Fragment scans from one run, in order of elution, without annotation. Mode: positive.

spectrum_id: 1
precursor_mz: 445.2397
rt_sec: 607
MZ: [219.176, 280.342, 291.245, 331.020, 399.222, 425.305, 442.253, 443.291, 443.332, 445.245]
ab: [6, 7, 7, 5, 12, 5, 4, 20, 9, 100]

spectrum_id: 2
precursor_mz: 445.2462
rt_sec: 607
MZ: [123.113, 134.087, 240.924, 397.223, 429.234, 443.267, 443.336]
ab: [25, 30, 17, 18, 21, 29, 100]

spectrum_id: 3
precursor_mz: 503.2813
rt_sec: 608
MZ: [117.870, 165.088, 166.982, 232.101, 239.170, 264.267, 269.080, 281.209, 295.064, 311.292, 316.185, 367.250, 411.268, 457.080, 457.260, 458.274, 459.294, 483.359, 485.345, 500.310, 500.407, 500.432, 501.306, 501.361, 501.462, 503.282]
ab: [4, 18, 4, 7, 5, 7, 5, 5, 4, 11, 4, 7, 4, 5, 11, 7, 3, 3, 5, 6, 9, 11, 7, 6, 3, 100]

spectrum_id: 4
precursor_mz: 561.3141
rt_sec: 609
MZ: [101.083, 180.109, 226.160, 237.166, 254.158, 282.262, 283.146, 299.154, 310.310, 330.844, 392.905, 458.281, 497.721, 513.327, 515.325, 516.315, 517.326, 558.435, 559.325, 559.383, 559.512]
ab: [7, 6, 7, 5, 10, 4, 9, 4, 8, 6, 6, 6, 6, 4, 8, 6, 4, 4, 7, 100, 19]

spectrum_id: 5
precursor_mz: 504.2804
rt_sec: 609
MZ: [82.066, 197.015, 204.999, 227.193, 311.285, 341.187, 387.118, 444.341, 455.967, 457.280, 477.976, 501.297]
ab: [48, 53, 40, 40, 60, 75, 60, 60, 40, 100, 43, 53]

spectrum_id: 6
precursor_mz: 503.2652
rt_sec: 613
MZ: [138.950, 178.984, 221.029, 223.933, 251.043, 291.285, 297.061, 300.230, 311.287, 399.234, 427.053, 429.358, 457.288, 487.880, 500.457, 501.455]
ab: [81, 84, 100, 66, 78, 53, 72, 72, 69, 72, 72, 84, 91, 100, 100, 94]

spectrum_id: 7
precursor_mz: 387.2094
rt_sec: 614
MZ: [80.947, 183.059, 251.028, 341.195, 368.263, 371.221, 385.221, 385.273]
ab: [76, 60, 60, 86, 50, 38, 60, 100]

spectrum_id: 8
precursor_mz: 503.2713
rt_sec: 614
MZ: [165.089, 168.991, 184.067, 233.178, 253.044, 297.067, 311.187, 311.287, 356.858, 399.237, 418.986, 437.182, 457.280, 462.000, 463.004, 500.172, 500.432, 501.237, 501.331, 501.376]
ab: [37, 34, 37, 30, 34, 20, 30, 24, 23, 49, 37, 29, 48, 32, 35, 33, 22, 24, 27, 100]

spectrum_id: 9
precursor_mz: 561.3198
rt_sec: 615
MZ: [123.930, 160.969, 186.994, 282.277, 310.301, 327.347, 401.214, 409.936, 419.248, 480.987, 515.320, 516.315, 518.059, 540.777, 559.165, 559.311, 559.385, 559.495, 559.538, 561.324]
ab: [5, 4, 5, 5, 5, 6, 12, 4, 4, 6, 20, 7, 5, 6, 6, 4, 100, 7, 18, 94]

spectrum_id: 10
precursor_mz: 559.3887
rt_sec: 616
MZ: [87.043, 99.043, 183.061, 228.229, 261.171, 299.146, 316.184, 333.079, 334.968, 341.189, 352.003, 423.094, 511.405, 513.302, 513.383, 515.254, 515.315, 518.971, 529.075, 556.368, 557.374, 557.528, 559.381]
ab: [12, 7, 6, 6, 6, 5, 6, 6, 8, 6, 7, 7, 4, 5, 5, 5, 9, 6, 7, 10, 16, 5, 100]

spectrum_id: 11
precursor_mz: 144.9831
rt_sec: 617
MZ: [121.965, 131.961, 144.981]
ab: [100, 12, 44]

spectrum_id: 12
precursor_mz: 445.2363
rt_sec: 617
MZ: [131.000, 164.915, 203.101, 211.150, 218.194, 259.069, 342.758, 399.203, 408.695, 429.199, 430.378, 443.053, 443.317]
ab: [24, 18, 24, 22, 21, 22, 18, 22, 22, 22, 16, 29, 100]

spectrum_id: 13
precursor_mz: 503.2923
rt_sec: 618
MZ: [158.014, 165.090, 166.091, 203.065, 206.882, 207.013, 226.118, 359.212, 383.116, 399.244, 401.244, 403.197, 433.055, 457.285, 458.244, 461.022, 501.362]
ab: [38, 100, 21, 22, 21, 31, 32, 24, 23, 21, 17, 31, 18, 62, 33, 21, 23]

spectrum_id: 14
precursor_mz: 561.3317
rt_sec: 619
MZ: [87.048, 104.071, 130.159, 147.063, 175.037, 226.119, 283.151, 291.216, 300.146, 310.312, 359.164, 377.102, 500.445, 532.402, 559.011, 559.379, 559.452, 559.508, 559.568, 561.328]
ab: [6, 7, 5, 7, 6, 8, 5, 4, 6, 5, 6, 5, 7, 5, 8, 100, 4, 10, 4, 95]

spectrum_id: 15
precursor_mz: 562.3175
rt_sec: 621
MZ: [87.046, 133.085, 154.055, 254.287, 283.267, 309.124, 310.306, 327.336, 368.795, 393.011, 395.976, 396.915, 458.274, 473.275, 486.455, 495.260, 507.278, 513.316, 513.372, 515.248, 559.316, 559.381, 559.514, 559.564, 560.205, 560.385, 560.520]
ab: [14, 9, 10, 7, 6, 8, 12, 6, 10, 7, 9, 9, 8, 10, 10, 7, 8, 10, 8, 6, 10, 100, 29, 7, 8, 47, 34]

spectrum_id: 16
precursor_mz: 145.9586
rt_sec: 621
MZ: [104.938, 119.973, 121.964, 123.962, 126.039, 131.940, 131.961]
ab: [5, 4, 100, 27, 4, 7, 9]

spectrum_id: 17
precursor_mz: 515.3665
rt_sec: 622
MZ: [84.084, 135.119, 135.149, 149.044, 156.887, 165.089, 169.075, 243.112, 274.265, 318.801, 344.942, 349.978, 351.748, 426.796, 469.338, 472.800, 496.420, 512.397, 512.492, 513.217, 513.310, 513.341]
ab: [64, 45, 29, 43, 100, 52, 34, 41, 48, 40, 36, 31, 40, 34, 90, 28, 45, 33, 45, 34, 47, 40]

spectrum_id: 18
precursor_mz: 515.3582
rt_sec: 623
MZ: [133.084, 155.003, 165.094, 190.989, 240.128, 315.192, 382.801, 429.282, 465.377, 469.319, 494.324, 497.313, 509.925, 512.382, 512.438, 512.507, 512.753, 515.354]
ab: [4, 4, 5, 4, 5, 4, 4, 5, 5, 5, 3, 6, 3, 8, 5, 13, 4, 100]

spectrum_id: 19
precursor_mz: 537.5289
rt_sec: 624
MZ: [124.107, 191.086, 254.247, 273.183, 273.795, 281.295, 282.278, 283.283, 284.299, 288.084, 299.314, 310.333, 336.806, 338.986, 344.818, 356.310, 381.795, 429.389, 467.133, 481.258, 489.806, 534.559, 535.253, 537.535]
ab: [6, 6, 10, 4, 5, 11, 100, 23, 5, 4, 11, 4, 5, 4, 4, 5, 4, 6, 6, 4, 9, 5, 4, 52]

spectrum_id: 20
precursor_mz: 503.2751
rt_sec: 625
MZ: [80.947, 88.047, 90.974, 151.122, 165.097, 200.067, 205.123, 283.262, 357.264, 406.435, 418.962, 442.136, 457.273, 459.291, 500.350, 501.458, 503.280]
ab: [5, 4, 5, 4, 5, 5, 6, 7, 4, 6, 4, 7, 14, 8, 4, 4, 100]

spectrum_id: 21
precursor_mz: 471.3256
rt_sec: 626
MZ: [83.086, 90.974, 95.086, 171.138, 270.858, 283.184, 370.221, 427.263, 469.341, 471.327]
ab: [11, 17, 8, 7, 9, 7, 7, 5, 16, 100]

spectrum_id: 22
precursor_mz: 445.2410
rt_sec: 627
MZ: [156.982, 167.061, 184.075, 343.216, 362.082, 388.358, 399.241, 401.214, 443.287, 443.339, 445.241]
ab: [9, 11, 5, 10, 8, 5, 23, 6, 18, 29, 100]

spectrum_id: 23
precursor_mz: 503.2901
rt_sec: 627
MZ: [149.096, 165.090, 256.262, 337.172, 341.189, 359.183, 395.227, 399.235, 413.293, 429.952, 435.218, 442.996, 457.279, 457.328, 458.244, 458.291, 462.172, 462.985, 463.022, 484.377, 500.285, 500.381, 500.446, 501.299, 501.335, 501.377]
ab: [55, 41, 43, 41, 39, 39, 43, 76, 69, 59, 67, 59, 88, 33, 57, 47, 41, 47, 41, 33, 33, 49, 43, 84, 100, 80]

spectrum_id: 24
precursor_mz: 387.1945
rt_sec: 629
MZ: [82.944, 139.070, 278.156, 304.944, 317.110, 344.200, 346.007, 385.258, 387.198]
ab: [5, 5, 5, 5, 6, 7, 5, 22, 100]

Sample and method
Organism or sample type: Homo sapiens
Mass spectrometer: maXis
Study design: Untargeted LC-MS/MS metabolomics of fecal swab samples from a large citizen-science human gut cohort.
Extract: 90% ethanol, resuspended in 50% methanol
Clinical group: unhealthy (not otherwise specified)
Material: feces
Data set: AmericanGut3K dataset
Keywords: Fecal
Accession: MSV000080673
